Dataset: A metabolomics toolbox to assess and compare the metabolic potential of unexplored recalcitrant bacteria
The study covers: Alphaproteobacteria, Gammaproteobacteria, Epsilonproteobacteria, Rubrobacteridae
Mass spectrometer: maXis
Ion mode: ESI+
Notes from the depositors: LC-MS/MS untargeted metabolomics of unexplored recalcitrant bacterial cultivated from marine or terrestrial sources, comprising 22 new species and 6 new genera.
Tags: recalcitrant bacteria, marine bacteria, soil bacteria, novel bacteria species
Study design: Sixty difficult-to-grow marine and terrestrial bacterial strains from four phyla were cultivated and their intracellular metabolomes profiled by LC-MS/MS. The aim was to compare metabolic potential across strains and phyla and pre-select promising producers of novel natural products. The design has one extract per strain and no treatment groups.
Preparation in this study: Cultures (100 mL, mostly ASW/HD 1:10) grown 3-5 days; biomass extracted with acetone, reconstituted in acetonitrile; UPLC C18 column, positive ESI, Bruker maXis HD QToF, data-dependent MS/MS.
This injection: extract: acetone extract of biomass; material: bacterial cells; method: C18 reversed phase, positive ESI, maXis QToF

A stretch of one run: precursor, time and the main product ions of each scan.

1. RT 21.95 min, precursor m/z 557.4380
555.421 = 1
557.438 = 100

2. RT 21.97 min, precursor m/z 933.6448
257.135 = 1
271.153 = 1
801.528 = 1
931.080 = 2
931.631 = 56
932.080 = 2
933.647 = 100

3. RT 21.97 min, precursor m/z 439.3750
437.324 = 2
437.360 = 34
439.376 = 100

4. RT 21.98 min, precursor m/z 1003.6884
593.418 = 1
721.433 = 1
722.439 = 1
793.453 = 1
859.574 = 1
1001.676 = 3
1003.689 = 100

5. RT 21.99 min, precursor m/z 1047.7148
309.279 = 1
765.458 = 3
766.459 = 1
837.476 = 1
903.598 = 1
904.606 = 1
1044.717 = 1
1045.703 = 2
1047.714 = 100

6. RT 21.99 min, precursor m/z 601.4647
124.087 = 1
239.162 = 1
266.172 = 1
309.278 = 1
598.905 = 1
599.400 = 1
599.452 = 2
601.464 = 100

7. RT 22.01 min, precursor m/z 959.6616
309.280 = 1
677.403 = 1
815.547 = 1
957.649 = 1
959.661 = 100

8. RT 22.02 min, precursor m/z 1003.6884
239.164 = 1
309.280 = 1
457.364 = 1
721.433 = 2
793.452 = 1
807.470 = 1
859.572 = 1
1001.675 = 2
1003.689 = 100

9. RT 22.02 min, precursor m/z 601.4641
239.164 = 1
266.173 = 1
309.278 = 2
598.901 = 3
599.407 = 2
599.448 = 3
601.464 = 100

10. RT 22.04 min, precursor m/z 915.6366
501.355 = 1
633.379 = 1
705.402 = 1
771.519 = 1
913.575 = 1
913.618 = 1
915.636 = 100

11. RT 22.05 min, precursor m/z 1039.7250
445.241 = 1
727.495 = 2
728.496 = 1
757.469 = 1
799.515 = 2
800.520 = 1
813.529 = 1
899.607 = 1
900.607 = 1
913.623 = 1
925.618 = 1
926.624 = 1
939.636 = 1
1037.708 = 18
1039.724 = 100

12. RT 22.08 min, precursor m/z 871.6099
589.355 = 1
869.547 = 1
871.612 = 100
